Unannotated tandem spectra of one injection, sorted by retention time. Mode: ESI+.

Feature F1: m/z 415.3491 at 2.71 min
415.3430 <1000>, 59.0641 <609>, 355.1154 <389>, 295.1958 <207>, 88.1155 <178>, 89.1178 <168>, 380.2881 <168>, 380.2963 <101>, 355.0869 <97>, 332.1938 <94>, 295.2218 <89>, 283.1211 <87>, 201.1187 <73>, 355.1060 <65>, 88.0757 <48>

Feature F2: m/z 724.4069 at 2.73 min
724.4091 <1000>, 88.1124 <208>, 184.0753 <70>, 706.4721 <61>, 367.3144 <44>, 706.4402 <15>, 665.3733 <15>

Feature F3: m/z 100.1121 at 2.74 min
55.0579 <1000>, 100.1138 <884>, 83.0874 <809>

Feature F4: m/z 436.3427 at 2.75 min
436.3463 <1000>, 419.2601 <466>, 149.0220 <211>, 391.2956 <173>, 419.3277 <163>, 353.2234 <120>, 419.2944 <98>, 88.1141 <90>, 135.1281 <74>, 418.4004 <65>, 100.1114 <64>, 395.2328 <63>

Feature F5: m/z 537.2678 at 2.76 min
477.2464 <1000>, 537.2661 <447>, 403.2180 <347>, 213.0057 <65>

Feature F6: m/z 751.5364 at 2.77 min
751.5330 <1000>, 659.4879 <444>, 321.2085 <294>, 395.2540 <220>, 677.5023 <114>, 413.2536 <39>, 693.4103 <34>, 693.4310 <28>, 650.4648 <27>, 394.2934 <23>, 716.4877 <23>, 395.2916 <23>, 664.4156 <20>, 413.2697 <19>, 455.2497 <19>

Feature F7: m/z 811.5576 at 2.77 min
455.2675 <1000>, 811.5576 <986>, 321.2066 <467>, 395.2463 <298>, 751.5399 <204>, 659.4878 <149>

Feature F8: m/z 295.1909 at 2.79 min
201.0465 <1000>, 199.0285 <995>, 239.1332 <909>, 221.1214 <699>, 165.0598 <453>, 85.0262 <217>, 203.1091 <168>, 193.1212 <163>, 165.0498 <151>

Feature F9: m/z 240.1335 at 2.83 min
240.1345 <1000>, 127.0914 <419>, 223.1198 <187>, 85.0390 <181>, 149.0201 <122>, 89.0614 <94>, 198.0906 <70>, 85.0464 <69>, 157.9704 <63>, 111.0604 <53>, 139.0570 <30>, 84.0846 <23>

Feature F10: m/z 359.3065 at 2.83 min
342.0938 <1000>, 359.3040 <875>, 341.2925 <612>, 342.1719 <249>, 240.9815 <244>, 341.3172 <193>, 267.2561 <171>, 339.2991 <110>, 342.2106 <83>, 342.3124 <83>, 248.2535 <71>, 88.1148 <70>, 230.0381 <68>, 105.0558 <61>, 95.0852 <58>, 154.1260 <56>, 153.0602 <56>, 324.3291 <54>, 137.1182 <53>, 267.2639 <49>, 266.2512 <49>, 230.1420 <45>

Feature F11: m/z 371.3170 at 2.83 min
354.3474 <1000>, 59.0622 <326>, 267.0002 <193>, 100.1110 <124>, 129.0542 <87>, 267.1178 <86>, 241.1821 <81>, 149.1303 <64>, 137.1339 <61>, 102.1268 <53>, 123.1210 <44>, 111.0537 <41>

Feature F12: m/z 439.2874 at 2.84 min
439.2877 <1000>, 175.0432 <258>, 422.3684 <241>, 379.2797 <152>, 300.0013 <102>, 313.9850 <35>, 125.0960 <22>

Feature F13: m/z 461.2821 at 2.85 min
461.2816 <1000>, 379.2772 <841>, 401.2521 <415>, 388.2566 <211>, 327.2259 <91>, 444.3169 <60>, 387.2485 <56>, 379.3088 <56>, 369.2480 <55>, 104.9943 <44>, 195.1339 <40>

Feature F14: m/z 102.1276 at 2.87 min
102.1293 <1000>, 60.0474 <406>, 60.0838 <300>

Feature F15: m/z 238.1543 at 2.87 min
196.1390 <1000>, 221.1389 <999>, 87.0487 <823>, 88.1145 <631>, 108.0765 <524>, 137.0316 <393>, 98.9780 <334>, 165.0872 <324>, 155.0879 <314>, 196.1481 <235>, 112.0444 <178>, 84.0770 <77>

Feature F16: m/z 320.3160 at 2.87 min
303.2870 <1000>, 107.0721 <181>, 285.1708 <161>, 89.0611 <151>, 158.9975 <108>, 102.1277 <94>, 57.0728 <68>, 303.3145 <41>

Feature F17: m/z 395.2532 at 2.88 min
395.2542 <1000>, 321.2062 <530>, 312.2016 <65>, 335.2213 <60>

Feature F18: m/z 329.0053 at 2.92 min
98.9843 <1000>, 329.0030 <664>, 252.9948 <431>, 174.9899 <409>, 251.0085 <131>, 176.9903 <87>, 311.2914 <73>, 250.9936 <68>, 255.1240 <50>, 88.1122 <49>, 80.9710 <47>

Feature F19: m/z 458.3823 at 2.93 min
321.2108 <1000>, 458.3878 <306>, 395.2502 <206>, 398.2849 <99>, 88.1129 <98>, 423.3638 <87>, 102.1291 <66>, 163.1505 <51>, 441.3906 <50>, 324.2151 <46>, 441.3120 <45>, 398.2638 <42>, 132.1425 <41>, 357.2379 <40>

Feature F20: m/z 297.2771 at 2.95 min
210.1601 <1000>, 255.1289 <469>, 69.0693 <455>, 279.2302 <392>, 195.9136 <383>, 213.1872 <285>, 150.0419 <240>, 280.1626 <196>, 95.0811 <152>, 141.0666 <139>, 280.1945 <131>, 100.1079 <117>, 93.0667 <113>, 196.1448 <110>, 168.1048 <101>, 127.0891 <88>, 84.0879 <72>, 281.0492 <66>, 59.0559 <60>

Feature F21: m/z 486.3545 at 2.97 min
88.1140 <1000>, 100.1131 <780>, 101.1156 <367>, 101.1061 <122>, 121.0999 <89>, 100.1348 <81>, 83.0898 <74>

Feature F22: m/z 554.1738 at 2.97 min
371.1006 <1000>, 355.0704 <635>, 223.0641 <267>, 266.9992 <211>, 281.0506 <158>, 554.1713 <152>, 207.0344 <137>, 537.1387 <75>, 341.0143 <72>, 297.0847 <45>, 445.1160 <41>

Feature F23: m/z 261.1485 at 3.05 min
98.9752 <1000>, 99.9792 <489>, 160.0398 <369>, 141.0017 <354>, 158.9970 <316>, 159.9978 <281>, 140.0026 <247>, 141.0086 <231>, 220.0524 <206>, 200.0602 <197>, 159.0332 <175>, 244.1863 <174>, 141.0464 <99>, 219.0966 <82>, 200.0303 <79>, 141.0339 <66>, 54.9932 <62>, 160.0328 <53>

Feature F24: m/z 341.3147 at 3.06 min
323.2272 <1000>, 59.0623 <291>, 341.3119 <247>, 152.0636 <112>, 323.2561 <100>, 228.1060 <62>, 229.0507 <58>, 323.2903 <53>, 59.0804 <47>

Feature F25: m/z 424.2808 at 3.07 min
323.2248 <1000>, 239.1466 <105>, 364.2512 <89>, 383.2559 <80>, 407.3326 <69>

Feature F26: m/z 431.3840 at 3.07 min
431.3857 <1000>, 228.1941 <192>, 244.1926 <177>, 312.3041 <165>, 102.1327 <67>, 414.3251 <54>, 81.0742 <48>, 193.1615 <37>, 85.0660 <37>, 175.1455 <35>, 198.1871 <19>, 184.0835 <18>, 88.1129 <13>

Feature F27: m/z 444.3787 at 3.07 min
444.3791 <1000>, 324.2265 <620>, 59.0638 <241>, 310.2123 <230>, 323.2282 <204>, 100.1132 <115>, 384.2793 <75>, 309.2100 <70>, 384.2421 <69>, 427.3397 <53>, 342.2348 <45>, 427.3050 <39>, 315.1753 <32>, 402.2603 <31>

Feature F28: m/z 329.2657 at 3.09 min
98.9856 <1000>, 252.9969 <483>, 174.9920 <432>, 176.9868 <235>, 312.2955 <159>, 250.9948 <134>, 80.9758 <117>, 199.1733 <104>, 269.2027 <87>, 242.1526 <66>, 294.2912 <54>, 253.0242 <50>

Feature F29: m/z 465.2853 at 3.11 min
405.2292 <1000>, 323.2233 <198>, 430.2577 <85>, 383.2552 <76>

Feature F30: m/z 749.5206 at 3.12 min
689.4990 <1000>, 749.5232 <819>, 629.4787 <602>, 465.2522 <235>, 615.4617 <167>, 405.2302 <84>, 367.2813 <75>, 405.2944 <72>, 391.2134 <48>, 405.3273 <43>

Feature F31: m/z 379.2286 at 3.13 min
338.1993 <1000>, 258.9679 <174>, 256.9644 <87>, 214.9523 <79>, 319.1501 <72>

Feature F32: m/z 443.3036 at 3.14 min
323.2254 <1000>, 309.2103 <270>, 383.2479 <198>

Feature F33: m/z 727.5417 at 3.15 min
667.5164 <1000>, 443.2663 <173>, 309.2090 <161>, 607.4945 <143>, 323.2248 <110>, 727.5356 <88>, 383.2482 <71>

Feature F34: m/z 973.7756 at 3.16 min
973.7672 <1000>, 689.4988 <844>, 913.7344 <277>, 615.4608 <122>, 629.4808 <91>

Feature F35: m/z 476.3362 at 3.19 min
441.2976 <1000>, 413.3067 <462>, 476.3360 <411>, 137.0975 <383>, 177.1262 <247>, 459.3172 <217>, 423.2906 <158>, 219.1386 <81>, 149.1317 <75>, 385.2445 <58>, 195.1411 <57>, 441.2585 <47>, 367.2346 <43>, 57.0717 <41>

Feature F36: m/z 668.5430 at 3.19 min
608.5051 <1000>, 309.2119 <819>, 323.2252 <604>, 310.2153 <585>, 324.2309 <453>, 383.2487 <207>, 607.4937 <144>, 384.2527 <142>, 324.1834 <136>, 324.2159 <96>, 666.3755 <59>, 323.1755 <49>, 666.3953 <47>, 650.5276 <47>

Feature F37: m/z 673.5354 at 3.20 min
329.2425 <1000>, 673.5345 <678>, 367.2823 <165>, 613.5018 <126>, 389.2593 <69>

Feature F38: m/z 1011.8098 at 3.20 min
1011.8120 <1000>, 667.5196 <892>, 727.5364 <111>, 309.2126 <56>

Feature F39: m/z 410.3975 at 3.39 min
88.1132 <1000>, 149.0231 <636>, 410.4015 <587>, 393.2905 <536>, 150.0260 <375>, 151.0277 <198>, 395.3671 <116>, 393.3665 <108>, 167.0400 <74>, 281.1672 <53>, 169.0376 <53>, 323.2076 <49>, 100.1138 <41>, 393.2206 <40>

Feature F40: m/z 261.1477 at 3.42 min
98.9766 <1000>, 159.0383 <313>, 160.0343 <288>, 158.9980 <274>, 141.0073 <270>, 201.0590 <235>, 99.9802 <232>, 140.0027 <220>, 227.1976 <156>, 222.9158 <124>, 141.0430 <123>, 223.1534 <62>, 54.9873 <61>, 201.0194 <59>, 88.1154 <58>, 191.0798 <57>, 160.0545 <52>

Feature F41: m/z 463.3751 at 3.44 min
463.3712 <1000>, 177.0938 <153>, 445.3682 <147>, 445.3877 <147>, 399.3540 <140>, 446.1089 <86>, 445.3272 <74>, 417.3629 <71>, 184.0651 <63>, 417.3845 <48>, 179.0706 <47>, 380.2559 <45>, 446.1377 <25>, 445.3495 <25>, 59.0629 <9>, 57.0722 <9>

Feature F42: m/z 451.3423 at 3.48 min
451.3451 <1000>, 59.0638 <165>, 433.4068 <71>, 60.0838 <63>, 113.0618 <48>, 391.3438 <40>, 88.1134 <32>, 60.0627 <16>, 328.9553 <12>

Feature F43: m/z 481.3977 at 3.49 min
481.4046 <1000>, 88.1145 <326>, 464.3859 <196>, 89.1180 <189>, 463.2758 <177>, 257.0053 <124>, 421.2532 <123>, 282.0526 <121>, 403.3045 <55>, 59.0628 <45>, 445.3218 <43>, 421.1791 <42>, 413.2692 <42>, 451.2252 <29>, 413.2862 <28>, 90.1175 <26>, 415.2662 <24>, 377.2356 <23>, 121.1046 <23>, 184.0711 <19>, 59.0706 <16>, 463.3171 <15>

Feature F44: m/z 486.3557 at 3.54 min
486.3569 <1000>, 88.1134 <401>, 260.0139 <62>, 385.2360 <36>, 469.3578 <34>, 451.3772 <34>, 399.2103 <32>, 469.3960 <25>, 399.2633 <23>, 469.2248 <20>, 468.1950 <20>

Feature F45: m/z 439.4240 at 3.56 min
398.2926 <1000>, 422.3468 <575>, 239.1421 <403>, 338.1977 <299>, 88.1133 <269>, 379.2413 <266>, 421.3314 <240>, 319.1876 <174>, 240.1551 <161>, 321.2102 <140>, 256.9582 <125>, 319.2059 <116>, 149.0248 <111>, 338.2561 <108>, 336.1852 <107>, 59.0627 <105>, 321.1964 <105>, 318.9818 <105>, 177.1123 <104>, 214.9579 <86>, 109.1043 <82>, 397.2980 <78>

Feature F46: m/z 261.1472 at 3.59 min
98.9775 <1000>, 158.9970 <351>, 140.0014 <310>, 99.9791 <274>, 261.1508 <267>, 141.0046 <257>, 160.0376 <248>, 141.0422 <208>, 159.0331 <208>, 201.0699 <117>, 201.0088 <88>, 159.9914 <78>, 160.0005 <78>, 220.0548 <61>, 82.9995 <56>, 54.9953 <46>

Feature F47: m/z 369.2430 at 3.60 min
313.1807 <1000>, 257.1154 <434>, 201.0513 <261>, 59.0634 <96>, 257.1330 <70>, 327.0907 <47>, 308.9327 <46>

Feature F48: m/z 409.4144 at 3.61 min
149.0229 <1000>, 392.2882 <721>, 150.0268 <440>, 167.0351 <135>, 280.1608 <112>, 409.4128 <68>, 168.0359 <60>

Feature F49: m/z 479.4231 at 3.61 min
88.1136 <1000>, 89.1164 <251>

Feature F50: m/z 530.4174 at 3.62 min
530.4250 <1000>, 88.1137 <610>, 513.4186 <46>, 453.3612 <43>, 413.2621 <41>, 132.1379 <39>, 513.3562 <31>

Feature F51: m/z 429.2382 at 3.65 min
429.2397 <1000>, 88.1113 <51>, 184.0728 <29>, 369.0937 <28>, 342.2147 <27>, 59.0622 <17>, 102.1263 <15>, 165.0940 <14>, 73.0348 <12>

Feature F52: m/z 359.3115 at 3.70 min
342.1003 <1000>, 342.3098 <571>, 266.2544 <395>, 359.3076 <257>, 341.3043 <128>, 83.0846 <95>, 299.0294 <90>, 240.9858 <54>, 248.2431 <41>

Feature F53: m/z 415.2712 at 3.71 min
415.2755 <1000>, 303.1556 <92>, 88.1140 <73>, 355.1203 <70>, 398.3850 <41>, 102.1250 <40>, 89.1206 <31>, 303.1390 <22>, 295.1831 <21>, 295.1955 <21>, 153.0522 <15>, 173.0106 <5>

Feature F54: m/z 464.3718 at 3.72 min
423.3275 <1000>, 74.0977 <853>, 423.3011 <153>, 88.1149 <124>, 124.9977 <65>, 447.1085 <52>

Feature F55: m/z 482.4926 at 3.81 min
482.4931 <1000>, 88.1131 <817>, 283.1753 <381>, 465.3841 <166>, 465.4236 <135>, 447.4204 <106>, 133.0828 <80>, 89.0611 <65>, 465.3569 <58>, 422.2934 <55>, 341.2987 <50>, 464.3492 <50>, 100.1147 <45>, 89.1171 <40>, 437.3942 <36>, 92.0691 <35>, 465.3287 <33>, 239.1399 <33>

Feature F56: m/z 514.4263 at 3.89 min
514.4188 <1000>, 88.1136 <699>, 413.2602 <104>, 479.3983 <64>, 413.2877 <35>, 102.1324 <29>

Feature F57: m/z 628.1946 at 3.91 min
371.1002 <1000>, 355.0700 <958>, 628.1961 <676>, 223.0643 <296>, 445.1188 <287>, 281.0518 <209>, 341.0195 <197>, 266.9985 <184>, 429.0880 <147>, 593.1516 <87>, 207.0331 <82>, 611.1710 <73>, 297.0794 <70>

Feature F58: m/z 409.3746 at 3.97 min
149.0232 <1000>, 392.2877 <783>, 150.0265 <484>, 409.3761 <210>, 167.0337 <128>, 280.1613 <87>, 168.0364 <70>, 279.1605 <55>

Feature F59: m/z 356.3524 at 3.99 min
339.3248 <1000>, 227.1272 <423>, 241.2133 <223>, 339.2504 <166>, 253.1409 <147>, 88.1121 <133>, 121.0674 <123>, 269.2446 <120>, 321.3207 <109>, 339.2133 <104>, 311.1677 <100>, 249.1846 <99>, 227.2026 <95>, 85.1035 <85>, 181.1547 <85>, 165.0917 <83>, 97.1034 <81>, 251.2362 <80>, 191.1837 <75>, 102.1308 <74>, 71.0901 <72>, 283.2607 <69>

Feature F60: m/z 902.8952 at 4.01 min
886.3680 <1000>, 885.3655 <542>, 768.2912 <63>, 767.2881 <56>, 808.3234 <48>

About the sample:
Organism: Mus musculus
Health: diabetic
Enos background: +/+
Genotype: db/db
Material: plasma
Study: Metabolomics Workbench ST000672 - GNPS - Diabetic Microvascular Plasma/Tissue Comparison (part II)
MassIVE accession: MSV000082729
